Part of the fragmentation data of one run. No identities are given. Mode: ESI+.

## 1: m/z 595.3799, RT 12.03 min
158.9652 15
177.1401 8
201.0732 8
226.9547 20
294.9427 14
325.0605 15
388.8580 11
430.9150 12
492.5480 23
511.0930 9
512.2816 9
525.2916 37
526.2928 9
527.2912 9
529.3131 8
531.0637 8
538.5922 11
552.2646 10
589.5695 9
592.3790 9
592.6313 11
595.3822 100

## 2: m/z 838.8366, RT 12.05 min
158.9654 12
160.9664 11
173.0793 32
226.9518 80
227.9519 17
291.1924 32
294.9336 21
333.9441 13
362.9269 83
430.9160 100
498.9040 11
551.5030 11
566.8884 94
585.4522 36
634.8752 33
702.8619 59
703.8632 19
741.1688 10
771.4850 25
772.4807 18
787.8505 10
836.8671 15

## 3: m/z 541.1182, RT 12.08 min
136.1156 10
171.0662 12
218.0950 11
226.9536 17
254.2847 9
265.9630 9
281.0547 17
283.0532 9
299.0633 9
300.0676 8
458.9404 13
471.2345 8
473.1393 9
482.5276 10
508.5482 13
537.6099 15
538.3477 12
538.5967 15
538.6398 9
539.2732 22
539.3334 17
541.1217 100

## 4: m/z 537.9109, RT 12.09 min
129.9900 71
150.0502 44
254.2824 46
265.9592 76
281.0494 100
282.0552 60
283.3099 43
284.2927 44
285.2999 60
401.9357 98
415.0314 54
439.2528 46
458.9437 80
492.5527 53
503.1108 82
506.1125 50
519.1399 53
535.3245 88
535.7982 64
536.1620 94
536.2735 44
536.3147 86

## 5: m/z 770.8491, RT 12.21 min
108.0819 10
146.1242 10
158.9650 28
197.9710 16
226.9527 100
265.9623 10
295.2068 10
362.9257 47
408.8350 9
430.9167 42
431.9169 10
470.2426 10
498.9019 21
498.9716 9
566.8806 36
591.2999 10
634.8759 12
679.4454 10
702.8738 14
761.5373 9
768.5615 12
770.8465 13

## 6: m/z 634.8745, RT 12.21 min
130.0113 11
158.9650 52
189.0495 10
197.9757 12
226.9514 100
265.9639 13
294.9427 9
310.3182 10
325.1713 10
362.9265 86
409.2295 10
430.9127 83
433.9260 9
498.9070 19
506.8716 11
508.3558 10
566.8825 12
569.0052 10
569.3130 47
570.3160 22
591.3435 10
598.8884 10

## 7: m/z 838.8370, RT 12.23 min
129.9864 22
158.9643 32
226.9492 100
227.9516 23
228.9548 27
291.1915 58
333.2457 14
362.9287 57
364.0757 14
430.9168 71
438.2811 14
498.8886 18
498.9764 16
566.8873 50
567.8860 25
585.4471 69
634.8744 26
665.9116 16
702.8661 42
770.8723 16
771.8705 17
838.8477 25

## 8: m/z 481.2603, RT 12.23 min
97.0983 6
189.0168 7
195.1206 6
209.0383 6
226.2532 5
243.3057 6
251.0971 7
254.2790 7
254.9149 8
265.9631 6
267.1784 8
328.3698 8
335.2543 5
385.1287 6
439.1341 7
441.2971 23
442.2994 6
477.4910 6
478.2175 8
478.5266 10
479.2931 6
481.2621 100

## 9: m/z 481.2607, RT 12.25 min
141.1275 6
189.1290 5
199.0883 6
206.0249 5
208.1386 6
228.2296 5
231.0798 5
242.9240 7
254.2861 6
282.2989 5
315.1508 5
318.1718 6
362.9259 7
392.4356 5
411.7298 12
413.2557 8
415.1898 7
441.2973 16
465.2283 6
478.3742 6
479.4326 5
481.2596 100

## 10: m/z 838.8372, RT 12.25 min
122.0317 8
158.9637 17
226.9512 100
265.9609 9
291.1922 28
292.1965 9
294.8583 9
362.9242 10
363.9256 13
379.9205 8
430.9147 12
498.9088 12
508.2933 8
537.9052 14
566.8845 25
585.4490 21
586.4545 11
634.8726 17
702.8652 23
703.8669 14
770.8553 12
836.9638 8

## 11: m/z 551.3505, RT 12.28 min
130.1612 7
152.1369 8
173.0816 10
226.9525 7
240.2698 8
254.2864 8
268.3117 9
270.2889 9
282.3177 15
291.8858 11
348.2934 8
373.1199 9
405.4019 7
426.2526 9
437.2484 7
465.2458 11
481.2603 15
484.9713 8
508.5512 13
523.5727 9
549.3361 11
551.3540 100

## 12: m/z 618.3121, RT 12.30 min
191.1381 6
265.9634 9
299.0287 12
301.0226 8
315.0558 100
316.0585 21
317.0552 47
318.0644 13
333.0685 43
334.0714 7
335.0659 26
336.0648 7
521.2246 63
522.2283 30
523.2228 28
524.2227 19
562.2477 10
577.2861 89
578.2850 37
579.2853 29
580.2801 14
581.3038 7

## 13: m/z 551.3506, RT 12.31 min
122.0934 8
129.9979 11
155.0649 10
183.1853 8
237.9343 11
240.2670 9
243.1104 9
254.2944 10
256.2638 8
265.9504 8
265.9731 10
312.2883 16
430.9171 8
434.2245 9
465.2610 13
481.2601 36
482.2598 18
483.2695 11
493.5458 13
548.3543 8
549.3425 13
551.3531 100

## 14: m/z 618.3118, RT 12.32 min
226.9493 6
315.0555 61
316.0600 12
317.0542 24
318.0571 5
333.0682 29
334.0687 6
521.2244 98
521.3053 5
522.2275 32
523.2242 38
524.2310 11
525.2374 5
562.2496 8
563.2546 4
564.2460 6
577.2870 100
578.2890 44
579.2853 45
580.2878 18
581.2885 4
618.3059 5

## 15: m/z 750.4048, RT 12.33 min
121.0072 3
158.9626 3
205.1947 3
226.9509 7
253.1514 4
362.9262 4
468.3074 3
494.5720 3
631.4285 7
680.4895 3
683.4406 7
693.3502 9
694.3576 3
709.3807 100
710.3834 40
711.3793 52
712.3853 16
713.3832 5
746.8435 8
747.8491 4
748.8545 4
750.3962 5

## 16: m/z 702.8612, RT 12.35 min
140.8888 9
158.9628 20
204.0045 9
226.9500 77
227.9523 10
283.1891 8
289.1017 9
305.0852 8
345.1617 14
361.1390 9
362.9291 35
401.2178 9
401.9417 14
430.9146 100
498.8958 16
499.9003 8
566.9001 11
567.8938 10
639.4053 13
699.9814 9
700.7576 8
701.1350 10

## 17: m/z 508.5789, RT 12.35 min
133.0838 8
171.0645 8
213.0745 9
226.9488 11
254.2797 9
265.9630 16
270.3122 14
284.2976 10
284.8023 9
304.9288 9
312.3165 8
327.1987 10
333.1549 13
438.2352 11
440.1422 11
441.2870 14
492.5111 16
505.5285 10
506.2129 9
506.5128 15
506.5647 14
508.5756 100

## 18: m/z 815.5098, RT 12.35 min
135.0009 7
158.9657 10
160.9713 7
189.0825 8
215.0692 8
226.9513 16
238.9097 7
257.0675 7
287.1819 9
298.0039 8
330.8811 9
374.9134 8
430.9179 12
451.2081 9
542.9482 8
570.3832 7
676.9009 8
750.4293 7
809.5714 8
812.7472 13
813.1144 7
815.5101 100

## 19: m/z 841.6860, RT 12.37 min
158.9638 36
226.9521 100
265.9641 14
291.1919 43
362.9211 23
417.9312 10
430.9092 34
466.5268 11
498.9024 19
566.8885 15
585.4417 39
586.4566 20
634.8746 17
702.8590 19
703.8931 10
770.8414 11
771.4811 11
771.8463 10
772.4948 17
773.4772 12
839.5293 15
841.6867 94

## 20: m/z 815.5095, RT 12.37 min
129.9862 8
132.9849 7
140.0559 7
158.9601 8
200.9493 8
201.0727 10
209.0524 11
226.9526 32
265.9595 8
338.9554 8
362.9271 12
363.9271 7
386.1796 9
470.3458 8
604.8937 7
608.8945 8
611.9108 7
656.4229 8
704.3948 8
734.3555 9
813.6697 10
815.5128 100

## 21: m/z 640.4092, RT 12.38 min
99.0435 17
172.0356 24
172.1348 16
200.1003 17
215.0894 17
226.9529 32
295.1792 16
300.9706 19
330.9314 16
400.3440 16
405.1729 17
436.9774 17
441.0181 22
517.8315 17
523.5993 17
553.2943 18
569.3176 21
570.3209 33
573.1427 17
636.9129 17
637.4096 18
640.4061 100

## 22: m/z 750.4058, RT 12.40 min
226.9499 1
693.3494 3
694.3518 2
695.3479 1
709.3802 100
710.3832 45
711.3800 52
712.3806 22
713.3837 4
746.8460 1
747.8528 1
750.4052 3

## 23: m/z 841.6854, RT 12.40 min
158.9624 12
226.9502 100
227.0073 10
265.9572 18
291.1927 26
292.1983 12
362.9298 25
430.9226 29
445.0355 7
498.8988 19
566.8906 31
573.5050 7
585.4471 28
586.4575 11
605.9143 8
634.8832 14
702.8618 17
703.8795 11
770.8531 8
771.4954 8
772.4964 7
841.6868 64

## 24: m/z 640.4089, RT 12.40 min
142.0557 12
193.1073 13
200.0947 13
203.0673 14
226.9479 16
243.9361 12
248.9757 18
265.9693 22
283.2625 12
297.3237 12
334.9734 14
403.3284 12
504.9554 11
512.2670 12
515.9222 11
569.3124 38
573.5288 11
582.6205 11
606.3730 13
638.2951 12
638.4409 12
640.4103 100

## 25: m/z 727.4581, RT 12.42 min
140.9974 7
173.1129 8
226.9509 9
227.9590 7
252.8725 12
304.0882 6
335.1375 7
380.3394 6
401.9428 7
430.9176 8
454.1721 7
578.8703 6
579.6942 8
657.3690 11
658.3786 10
685.4304 17
686.4357 21
687.4348 6
710.9711 8
711.5762 8
725.4537 14
727.4586 100

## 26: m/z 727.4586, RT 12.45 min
158.9635 15
163.0027 7
175.9578 6
216.9207 9
226.9531 24
291.8585 7
320.8932 6
362.9238 9
400.3922 6
441.2995 7
452.9599 7
498.8918 6
573.3530 6
589.8685 6
657.3551 8
657.3897 10
685.3868 6
685.4366 21
686.4430 12
724.5433 9
725.3925 12
727.4611 100

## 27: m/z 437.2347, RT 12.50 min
149.0280 5
165.0164 6
181.1543 5
184.8861 5
195.1179 4
230.9891 4
267.0125 4
268.9380 4
295.3404 5
298.1689 6
320.8634 5
368.7808 5
378.1769 5
395.1806 4
397.4310 6
426.1828 5
433.0470 4
434.2075 4
434.2868 4
434.3609 4
437.2379 100

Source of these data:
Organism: Cyanobacteria
MS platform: maXis
Study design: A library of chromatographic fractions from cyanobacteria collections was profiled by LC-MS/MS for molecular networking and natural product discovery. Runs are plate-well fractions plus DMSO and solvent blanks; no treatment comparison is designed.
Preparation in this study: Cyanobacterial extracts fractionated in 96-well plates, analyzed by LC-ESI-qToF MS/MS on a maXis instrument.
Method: LC-ESI-qToF MS/MS, maXis
Data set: Cyanobacteria
